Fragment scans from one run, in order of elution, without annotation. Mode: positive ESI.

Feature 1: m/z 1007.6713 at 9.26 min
m/z        RA
133.0886   15
171.1412   14
227.2059   66
228.2094   13
311.3012   91
312.3053   64
1003.7196  15
1004.7249  18
1005.6537  23
1007.6716  1000

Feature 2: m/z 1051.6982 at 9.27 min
m/z        RA
133.0891   108
171.1418   80
227.2057   637
228.2084   90
309.2877   71
311.3014   273
312.3058   108
1048.7605  44
1049.6860  141
1051.6976  1000

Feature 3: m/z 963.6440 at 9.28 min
m/z        RA
133.0887   9
227.2058   48
228.2093   8
311.3010   70
312.3053   56
313.3066   11
959.6932   10
960.6942   10
961.6281   167
963.6441   1000

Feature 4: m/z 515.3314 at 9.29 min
m/z        RA
89.0609    39
95.0883    34
133.0869   32
171.1431   60
177.1156   32
227.2067   89
311.2499   29
311.3018   1000
312.3051   238
515.3302   791

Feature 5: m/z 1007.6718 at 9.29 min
m/z        RA
133.0884   124
171.1418   256
227.2053   1000
228.2088   158
311.3016   269
312.3056   70
1004.7300  111
1005.6552  72
1005.7302  62
1007.6713  618

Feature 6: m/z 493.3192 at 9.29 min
m/z        RA
133.0895   52
171.1424   47
227.2078   109
242.2902   53
270.3167   37
311.3014   621
312.3028   157
490.3166   35
493.3156   1000

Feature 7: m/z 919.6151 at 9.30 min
m/z        RA
227.2054   39
311.3013   52
312.3051   44
917.6013   478
919.6161   1000

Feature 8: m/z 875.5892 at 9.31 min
m/z        RA
133.0893   5
227.2060   23
311.3013   41
312.3043   34
313.3063   9
873.5729   76
875.5891   1000

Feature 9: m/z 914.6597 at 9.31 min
m/z        RA
133.0889   67
171.1416   284
177.1155   35
227.2052   465
228.2095   65
311.3014   1000
312.3047   226
897.6362   36
912.6462   66
914.6595   116

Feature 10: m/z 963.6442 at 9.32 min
m/z        RA
133.0886   114
171.1417   284
177.1159   56
227.2059   1000
228.2088   148
311.3018   508
312.3054   105
960.7054   83
961.7138   57
963.6448   138

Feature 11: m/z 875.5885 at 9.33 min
m/z        RA
227.2051   46
311.3011   36
312.3049   31
873.5732   715
875.5881   1000

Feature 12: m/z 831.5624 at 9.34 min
m/z        RA
184.0771   7
227.2054   14
311.3011   29
312.3048   27
313.3087   5
829.5453   13
831.5620   1000

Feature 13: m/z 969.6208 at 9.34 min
m/z        RA
133.0896   68
199.1737   37
227.2053   854
228.2090   145
255.2376   40
965.6600   56
966.6630   54
967.1367   67
967.6736   1000
969.6180   969

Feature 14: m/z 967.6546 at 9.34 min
m/z        RA
133.0890   98
177.1158   48
199.1729   54
227.2053   1000
228.2090   151
311.3011   67
312.3042   56
963.6418   67
964.6465   73
965.6575   88

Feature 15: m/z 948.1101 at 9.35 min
m/z        RA
133.0889   81
177.1150   37
227.2054   979
228.2088   149
255.2382   40
311.3013   68
945.1237   49
945.6244   57
946.1214   38
948.1057   1000

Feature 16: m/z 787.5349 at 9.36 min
m/z        RA
184.0772   883
185.0807   55
603.5471   68
604.5529   26
784.5991   18
787.5342   1000

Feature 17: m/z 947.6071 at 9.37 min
m/z        RA
89.0624    25
133.0890   72
177.1151   28
199.1736   39
227.2053   822
228.2090   136
255.2369   39
945.1231   58
945.6235   61
947.6022   1000

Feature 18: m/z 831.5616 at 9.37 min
m/z        RA
227.2051   62
311.3015   40
829.5453   1000
831.5557   232

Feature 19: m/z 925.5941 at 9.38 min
m/z        RA
133.0887   61
199.1730   36
227.2054   879
228.2086   147
255.2369   39
921.6295   66
922.6321   53
923.1079   45
923.6453   314
925.5901   1000

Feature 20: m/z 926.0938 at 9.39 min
m/z        RA
89.0626    22
133.0890   45
199.1733   35
227.2050   704
228.2084   120
255.2368   38
923.1086   30
923.6171   62
924.1066   25
926.0905   1000

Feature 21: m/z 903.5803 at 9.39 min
m/z        RA
89.0625    19
133.0886   68
177.1159   33
199.1736   36
227.2051   883
228.2084   146
255.2360   37
901.0967   42
901.5939   41
903.5753   1000

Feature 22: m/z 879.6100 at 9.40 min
m/z        RA
133.0885   81
177.1159   35
199.1738   36
227.2051   1000
228.2088   148
255.2366   36
875.5893   52
876.5950   90
877.6035   594
879.6184   420

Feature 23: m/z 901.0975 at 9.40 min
m/z        RA
89.0625    26
133.0885   76
177.1159   32
183.1787   26
199.1735   45
227.2050   1000
228.2084   146
255.2374   45
311.3005   31
901.0939   39

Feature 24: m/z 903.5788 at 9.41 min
m/z        RA
133.0888   53
177.1147   23
183.1776   21
199.1734   35
227.2048   758
228.2083   130
255.2362   36
901.0970   37
901.5908   35
903.5742   1000

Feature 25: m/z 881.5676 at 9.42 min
m/z        RA
133.0888   61
199.1731   36
227.2048   886
228.2080   153
255.2370   39
877.5992   53
878.6030   39
879.0765   27
879.6008   46
881.5605   1000

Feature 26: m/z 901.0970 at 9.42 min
m/z        RA
89.0626    27
133.0883   79
177.1161   30
183.1776   28
199.1735   54
227.2049   1000
228.2082   155
255.2366   59
525.2976   20
901.0918   41

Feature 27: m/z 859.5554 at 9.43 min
m/z        RA
89.0622    23
133.0885   62
177.1159   31
183.1777   25
199.1730   37
227.2050   1000
228.2083   161
255.2381   44
859.5471   922

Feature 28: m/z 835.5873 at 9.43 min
m/z        RA
133.0888   75
184.0768   43
199.1727   39
227.2048   1000
228.2084   151
255.2360   37
831.5590   69
832.5640   146
833.5746   666
835.5886   227

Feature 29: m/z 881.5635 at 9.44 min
m/z        RA
133.0887   47
177.1159   23
183.1774   22
199.1734   38
227.2048   715
228.2084   118
255.2365   40
879.0781   24
879.5790   24
881.5606   1000

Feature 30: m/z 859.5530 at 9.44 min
m/z        RA
133.0883   57
177.1153   24
183.1778   25
199.1735   37
227.2047   846
228.2083   139
255.2371   41
857.0632   21
857.5670   19
859.5465   1000

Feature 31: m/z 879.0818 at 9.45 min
m/z        RA
89.0623    28
133.0886   74
177.1150   26
183.1776   27
199.1723   59
227.2046   1000
228.2081   152
255.2366   63
875.5816   37
879.0784   32

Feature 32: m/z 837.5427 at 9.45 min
m/z        RA
133.0885   65
177.1153   30
199.1733   42
227.2047   1000
228.2082   172
255.2358   38
833.5757   66
834.5781   80
835.5760   38
837.5331   907

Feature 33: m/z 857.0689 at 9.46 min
m/z        RA
89.0619    25
133.0881   65
177.1154   30
183.1776   29
199.1726   47
227.2047   1000
228.2079   165
255.2367   51
857.0652   25

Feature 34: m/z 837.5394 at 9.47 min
m/z        RA
89.0626    25
133.0882   51
177.1154   26
183.1773   28
184.0760   21
199.1726   41
227.2047   888
228.2083   143
255.2371   42
837.5327   1000

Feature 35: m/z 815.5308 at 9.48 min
m/z        RA
89.0624    29
133.0886   62
177.1154   25
183.1770   31
184.0763   135
199.1729   38
227.2047   1000
228.2080   160
255.2364   41
815.5197   939

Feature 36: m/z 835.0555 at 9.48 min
m/z        RA
89.0624    26
133.0886   72
177.1167   26
183.1777   31
184.0765   23
199.1725   53
227.2047   1000
228.2082   158
255.2357   54

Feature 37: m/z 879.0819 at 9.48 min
m/z        RA
89.0626    36
133.0887   95
171.1412   80
199.1728   78
227.2047   1000
228.2080   175
255.2354   87
283.2683   108
525.2980   36
569.3228   33

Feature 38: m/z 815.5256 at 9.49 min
m/z        RA
89.0629    27
133.0886   52
177.1156   19
183.1779   26
184.0766   118
199.1727   41
227.2048   856
228.2081   139
255.2363   43
815.5198   1000

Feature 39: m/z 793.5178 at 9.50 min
m/z        RA
133.0883   59
183.1777   30
184.0768   609
185.0802   34
199.1739   37
227.2046   1000
228.2077   160
255.2369   43
790.5547   46
793.5065   875

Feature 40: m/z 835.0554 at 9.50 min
m/z        RA
133.0887   60
171.1413   27
177.1156   31
183.1777   33
184.0766   35
199.1728   57
227.2047   1000
228.2079   149
255.2368   64
283.2680   33

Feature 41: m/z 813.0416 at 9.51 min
m/z        RA
89.0619    27
133.0885   59
177.1160   27
183.1775   33
184.0767   344
199.1726   45
227.2047   1000
228.2082   152
255.2365   53
810.6152   39

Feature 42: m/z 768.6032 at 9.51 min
m/z        RA
133.0884   25
184.0766   1000
185.0798   55
227.2044   420
228.2078   56
629.5618   25
768.6039   90

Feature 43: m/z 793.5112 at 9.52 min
m/z        RA
89.0621    21
133.0882   49
183.1776   27
184.0764   451
185.0799   26
199.1730   42
227.2043   821
228.2076   136
255.2357   41
793.5042   1000

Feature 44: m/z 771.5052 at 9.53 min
m/z        RA
133.0883   31
184.0764   1000
185.0798   64
227.2042   500
228.2077   82
255.2352   20
629.5596   21
768.6029   68
769.6064   44

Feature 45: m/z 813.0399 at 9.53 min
m/z        RA
133.0884   70
171.1406   38
183.1775   42
184.0764   520
199.1727   65
227.2045   1000
228.2076   165
255.2366   74
283.2686   40
810.6135   60

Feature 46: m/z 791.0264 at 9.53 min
m/z        RA
133.0881   62
183.1772   34
184.0765   562
185.0798   44
199.1728   54
227.2043   1000
228.2080   156
255.2361   61
603.5451   102
604.5489   53

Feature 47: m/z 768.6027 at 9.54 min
m/z        RA
133.0884   33
184.0764   1000
185.0793   57
199.1722   27
227.2045   595
228.2076   87
255.2359   30
629.5618   21
768.6039   90

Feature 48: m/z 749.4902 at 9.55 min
m/z        RA
133.0886   55
184.0764   1000
185.0799   71
199.1733   39
227.2043   932
228.2076   152
255.2354   43
361.2804   48
746.6158   79
747.6185   42

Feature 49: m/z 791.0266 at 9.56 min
m/z        RA
133.0880   56
184.0762   788
185.0791   75
199.1728   67
227.2043   1000
228.2076   159
255.2366   72
283.2673   50
603.5448   153
604.5493   78

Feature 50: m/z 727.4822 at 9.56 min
m/z        RA
133.0885   53
183.1788   27
184.0765   648
199.1734   40
227.2043   1000
228.2080   159
255.2364   46
337.2802   54
339.2938   88
361.2796   38

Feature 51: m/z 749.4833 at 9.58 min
m/z        RA
133.0885   43
184.0763   776
185.0795   57
199.1718   40
227.2041   730
228.2075   127
255.2354   38
361.2800   38
746.6133   55
749.4770   1000

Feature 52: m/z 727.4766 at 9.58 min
m/z        RA
133.0882   65
183.1774   38
184.0762   515
199.1717   41
227.2040   1000
228.2074   174
255.2368   58
337.2797   52
339.2943   79
361.2795   31

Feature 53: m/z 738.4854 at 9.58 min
m/z        RA
184.0762   1000
185.0793   30
227.2040   248
228.2076   37

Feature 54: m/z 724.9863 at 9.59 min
m/z        RA
133.0877   54
183.1769   42
184.0768   74
199.1717   40
227.2041   1000
228.2077   146
255.2358   51
337.2777   36
339.2946   43
361.2790   33

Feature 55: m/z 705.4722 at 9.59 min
m/z        RA
133.0886   64
183.1774   41
184.0761   198
199.1724   32
227.2042   1000
228.2074   161
255.2362   35
339.2945   162
340.2981   45
702.4932   28

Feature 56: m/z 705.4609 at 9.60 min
m/z        RA
133.0881   68
183.1757   33
184.0761   201
199.1719   41
227.2040   1000
228.2069   160
255.2358   48
339.2949   127
340.2967   42
364.2675   23

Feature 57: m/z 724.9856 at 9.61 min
m/z        RA
133.0881   54
183.1780   46
184.0753   77
199.1717   58
227.2038   1000
228.2073   154
255.2356   65
337.2794   76
339.2936   43
361.2805   43

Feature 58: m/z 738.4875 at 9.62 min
m/z        RA
184.0760   1000
185.0783   29
227.2039   171
228.2072   30

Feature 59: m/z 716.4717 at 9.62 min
m/z        RA
133.0876   53
177.1144   23
183.1761   40
184.0759   840
185.0783   30
199.1722   41
227.2043   1000
228.2080   170
255.2349   61

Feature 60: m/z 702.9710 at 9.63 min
m/z        RA
89.0618    35
133.0882   62
183.1775   53
184.0757   205
199.1723   56
227.2034   1000
228.2066   149
255.2350   60
339.2941   148
340.2986   39

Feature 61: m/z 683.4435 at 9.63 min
m/z        RA
89.0619    25
133.0877   39
177.1121   20
183.1764   48
199.1712   36
227.2031   837
228.2073   138
255.2355   49
331.1776   18
683.4354   1000

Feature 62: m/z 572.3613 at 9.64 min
m/z        RA
171.1399   86
172.1446   14
184.0752   8
199.1718   106
200.1731   15
227.2033   81
228.2128   20
255.2338   90
256.2417   22
572.3617   1000

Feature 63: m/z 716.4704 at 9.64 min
m/z        RA
133.0870   35
171.1417   55
183.1778   32
184.0757   1000
185.0798   40
199.1717   42
227.2034   817
228.2056   102
255.2325   89
283.2672   56

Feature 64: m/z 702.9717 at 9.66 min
m/z        RA
133.0881   63
171.1407   85
183.1766   67
184.0754   338
199.1716   83
227.2035   1000
228.2068   165
255.2348   100
339.2941   199
340.2967   61

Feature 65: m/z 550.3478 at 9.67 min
m/z        RA
171.1416   59
199.1724   109
200.1756   21
227.2033   141
228.2088   19
255.2336   75
547.3442   11
550.3469   1000

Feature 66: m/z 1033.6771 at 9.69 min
m/z        RA
199.1718   86
200.1749   28
227.2031   92
228.2068   37
1029.7266  21
1030.7278  18
1031.7267  6
1033.6772  1000

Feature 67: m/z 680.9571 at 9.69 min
m/z        RA
133.0886   52
171.1402   73
183.1775   50
199.1698   55
227.2033   1000
228.2064   121
255.2341   82
283.2666   73
678.0871   83
678.4219   91

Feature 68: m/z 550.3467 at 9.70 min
m/z        RA
95.0886    24
171.1410   117
199.1721   219
200.1723   29
227.2033   330
228.2108   39
255.2323   114
256.2350   33
550.3472   1000

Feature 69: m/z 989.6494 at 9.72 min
m/z        RA
199.1717   59
200.1751   22
227.2030   62
228.2060   31
255.2348   7
985.6957   18
986.6965   14
989.6498   1000

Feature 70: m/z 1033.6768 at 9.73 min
m/z        RA
171.1394   64
172.1446   22
199.1725   84
227.2030   111
228.2066   18
255.2350   99
256.2386   49
1029.6555  22
1029.7184  21
1033.6770  1000

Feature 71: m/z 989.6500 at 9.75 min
m/z        RA
171.1401   53
172.1436   14
199.1705   20
227.2036   40
255.2345   60
256.2370   34
985.6307   17
985.6913   16
986.7040   14
989.6496   1000

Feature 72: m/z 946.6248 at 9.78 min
m/z        RA
171.1401   30
199.1715   13
227.2033   83
228.2069   12
255.2345   72
256.2382   17
946.6249   1000

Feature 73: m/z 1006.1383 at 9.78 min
m/z        RA
133.0877   67
177.1139   33
227.2030   415
228.2057   76
255.2348   441
256.2375   68
1003.1514  74
1003.6571  100
1004.1537  67
1006.1370  1000

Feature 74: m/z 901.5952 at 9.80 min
m/z        RA
171.1394   10
199.1714   34
200.1746   15
227.2036   47
228.2080   17
255.2331   18
256.2369   6
897.5707   6
898.6461   7
901.5945   1000

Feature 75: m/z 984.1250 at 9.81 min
m/z        RA
133.0875   50
199.1722   45
227.2030   398
228.2057   67
255.2343   432
256.2383   81
981.1425   62
981.6386   78
982.1398   51
984.1240   1000

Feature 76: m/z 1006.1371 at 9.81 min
m/z        RA
133.0874   58
227.2024   375
228.2068   72
255.2346   378
256.2365   78
1002.6462  44
1003.1547  100
1003.6546  116
1004.1541  55
1006.1362  1000

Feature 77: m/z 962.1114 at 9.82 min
m/z        RA
133.0874   55
227.2025   403
228.2058   61
255.2343   418
256.2376   72
959.1293   52
959.6259   64
960.1309   37
960.6084   26
962.1096   1000

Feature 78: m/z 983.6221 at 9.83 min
m/z        RA
133.0872   49
199.1716   72
227.2025   394
228.2074   62
255.2340   394
256.2379   73
283.2658   28
981.1407   95
981.6402   80
983.6206   1000

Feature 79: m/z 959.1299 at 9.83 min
m/z        RA
89.0617    49
133.0876   133
177.1131   62
199.1709   44
227.2028   989
228.2059   154
255.2343   1000
256.2376   190
283.2659   48
959.1289   163

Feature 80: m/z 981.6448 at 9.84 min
m/z        RA
133.0875   160
177.1143   74
199.1712   107
227.2026   926
228.2066   150
255.2339   1000
256.2373   171
283.2653   95
896.0698   63
981.6422   197

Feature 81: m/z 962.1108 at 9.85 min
m/z        RA
133.0871   42
227.2025   335
228.2061   51
255.2342   332
256.2379   57
283.2672   26
959.1279   49
959.6299   66
960.1288   33
962.1091   1000

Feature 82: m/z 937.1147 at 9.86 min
m/z        RA
89.0616    43
133.0870   131
177.1139   56
199.1706   84
227.2026   984
228.2060   134
255.2340   1000
256.2375   170
283.2656   56
937.1166   124

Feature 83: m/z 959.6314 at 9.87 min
m/z        RA
133.0877   168
177.1150   72
199.1710   82
227.2025   923
228.2061   145
255.2345   1000
256.2381   177
283.2663   90
525.2935   61
959.6305   168

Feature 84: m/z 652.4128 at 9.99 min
m/z        RA
183.1761   18
199.1716   46
227.2014   346
228.2060   61
255.2352   53
256.2397   9
283.2661   8
652.4121   1000

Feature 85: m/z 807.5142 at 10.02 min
m/z        RA
133.0865   20
184.0744   292
185.0774   15
199.1709   17
227.2018   240
228.2050   38
255.2336   242
256.2366   48
283.2656   21
807.5120   1000

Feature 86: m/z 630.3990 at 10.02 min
m/z        RA
183.1759   11
199.1698   31
227.2020   288
228.2063   53
229.2074   6
255.2333   35
256.2386   6
630.3984   1000

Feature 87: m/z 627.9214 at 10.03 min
m/z        RA
133.0849   27
171.1386   31
183.1760   20
199.1713   171
200.1775   25
227.2017   1000
228.2053   171
255.2336   173
256.2357   29
625.0459   26

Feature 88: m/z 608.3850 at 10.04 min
m/z        RA
183.1754   7
199.1698   11
227.2019   281
228.2042   46
229.2088   6
255.2320   9
608.3849   1000

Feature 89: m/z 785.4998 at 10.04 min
m/z        RA
184.0742   516
185.0769   32
227.2018   214
228.2052   34
255.2331   223
256.2368   41
603.5378   30
782.5723   61
783.5765   34
785.4980   1000

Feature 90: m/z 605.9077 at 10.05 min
m/z        RA
183.1752   34
199.1703   56
227.2012   1000
228.2052   149
255.2334   67

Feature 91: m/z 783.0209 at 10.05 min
m/z        RA
146.9826   56
184.0742   1000
185.0768   49
227.2015   391
228.2050   55
255.2332   413
256.2367   74
283.2650   46
599.5046   41
723.4963   47

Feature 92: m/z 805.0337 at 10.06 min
m/z        RA
133.0865   123
171.1388   106
184.0741   759
199.1704   103
227.2012   981
228.2060   164
255.2332   1000
256.2362   184
283.2650   124
311.2963   161

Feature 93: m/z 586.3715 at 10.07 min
m/z        RA
95.0869    5
109.1025   5
183.1768   8
227.2014   212
228.2047   37
255.2319   6
586.3712   1000

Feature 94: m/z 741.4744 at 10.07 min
m/z        RA
184.0741   1000
185.0772   43
227.2012   85
255.2331   89
741.4716   363

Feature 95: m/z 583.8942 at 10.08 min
m/z        RA
95.0869    21
183.1757   28
199.1702   91
227.2014   1000
228.2053   153
255.2332   79

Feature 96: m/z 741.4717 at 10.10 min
m/z        RA
184.0738   1000
185.0770   42
227.2014   82
255.2330   85
741.4709   411

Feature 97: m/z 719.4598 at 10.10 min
m/z        RA
89.0615    16
133.0862   15
184.0746   199
185.0782   15
199.1708   16
227.2014   225
228.2048   34
255.2329   222
256.2353   43
719.4578   1000

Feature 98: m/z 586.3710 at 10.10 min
m/z        RA
95.0860    27
171.1369   56
183.1778   25
199.1717   65
227.2008   939
228.2051   154
255.2317   66
283.2662   36
558.0153   38
586.3698   1000

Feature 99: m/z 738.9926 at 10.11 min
m/z        RA
133.0863   24
184.0741   1000
185.0763   50
227.2018   221
228.2040   36
255.2329   227
256.2352   39
283.2636   28

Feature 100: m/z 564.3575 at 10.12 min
m/z        RA
109.1015   7
171.1401   7
183.1797   9
199.1711   21
227.2010   218
228.2052   37
255.2323   26
256.2354   7
283.2701   7
564.3566   1000

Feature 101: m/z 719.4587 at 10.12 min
m/z        RA
133.0867   18
184.0737   185
199.1684   14
211.2069   13
227.2010   176
228.2042   25
255.2323   189
256.2353   32
283.2625   15
719.4565   1000

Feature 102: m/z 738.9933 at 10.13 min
m/z        RA
184.0736   1000
185.0768   50
227.2010   160
228.2044   21
255.2320   175
256.2360   28
311.2979   21

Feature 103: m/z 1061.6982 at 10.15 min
m/z        RA
199.1711   7
200.1732   5
227.2014   133
228.2043   57
229.2071   7
255.2325   15
256.2346   5
1057.7462  19
1058.7493  19
1061.6995  1000

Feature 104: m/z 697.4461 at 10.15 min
m/z        RA
171.1384   12
199.1688   13
211.2052   13
227.2013   170
228.2035   27
255.2327   183
256.2365   27
283.2647   22
337.2749   74
697.4443   1000

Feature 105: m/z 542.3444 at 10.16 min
m/z        RA
171.1332   17
184.0756   47
227.2023   243
228.2040   47
255.2284   22
283.2627   47
542.3438   1000

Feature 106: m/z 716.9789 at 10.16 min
m/z        RA
95.0864    60
171.1382   121
184.0738   1000
199.1691   101
227.2008   563
228.2052   98
255.2333   667
256.2342   109
283.2638   106
311.2968   127

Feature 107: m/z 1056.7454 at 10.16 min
m/z        RA
133.0863   26
199.1698   168
200.1722   26
227.2012   1000
228.2045   144
255.2325   220
256.2356   31
283.2633   38
974.6136   29
1056.7423  167

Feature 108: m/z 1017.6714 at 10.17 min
m/z        RA
227.2009   110
228.2043   51
229.2069   8
255.2321   8
1013.7179  17
1014.7208  13
1017.6712  1000

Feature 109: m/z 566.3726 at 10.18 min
m/z        RA
171.1365   28
199.1681   55
227.1987   183
228.2043   47
255.2316   60
282.2742   46
564.3571   825
564.6120   42
564.8594   541
566.3713   1000

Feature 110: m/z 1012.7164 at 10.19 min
m/z        RA
199.1694   95
200.1719   20
227.2007   1000
228.2044   158
255.2321   124
256.2352   23
1012.7149  165

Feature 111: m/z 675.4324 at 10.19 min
m/z        RA
227.2001   143
228.2034   35
255.2326   183
256.2349   34
283.2636   36
672.4155   32
672.7508   123
673.0823   84
673.4219   70
675.4305   1000

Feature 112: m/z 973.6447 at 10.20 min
m/z        RA
199.1694   6
227.2007   90
228.2040   39
229.2071   6
255.2315   8
969.6920   12
970.6959   9
973.6448   1000

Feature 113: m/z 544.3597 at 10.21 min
m/z        RA
184.0711   49
227.2010   224
255.2349   32
542.3412   121
542.8438   82
544.3596   1000

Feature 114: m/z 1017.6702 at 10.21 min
m/z        RA
133.0862   46
171.1371   38
227.2004   1000
228.2040   164
255.2317   183
256.2361   42
283.2628   192
284.2650   55
1016.1508  30
1017.6693  880

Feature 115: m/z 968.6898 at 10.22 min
m/z        RA
199.1697   87
227.2009   1000
228.2043   156
255.2318   103
968.6895   152

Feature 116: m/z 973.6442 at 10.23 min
m/z        RA
133.0856   14
199.1684   20
227.2007   126
228.2040   42
255.2320   53
256.2352   17
283.2640   37
969.6886   11
972.1188   11
973.6439   1000

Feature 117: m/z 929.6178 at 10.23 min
m/z        RA
171.1377   19
184.0731   9
199.1703   21
227.2007   88
228.2034   33
255.2325   12
283.2644   7
925.6681   9
928.1000   6
929.6179   1000

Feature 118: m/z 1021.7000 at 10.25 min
m/z        RA
227.2011   306
228.2036   104
255.2318   137
256.2364   40
283.2640   128
1017.6700  255
1018.6747  274
1019.6423  953
1020.1437  999
1021.7020  1000

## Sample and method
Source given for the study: food metagenome
Instrument: maXis
Extract: ethanol
Method: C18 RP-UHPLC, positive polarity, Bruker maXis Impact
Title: GFOP - Food - Plate5 meat
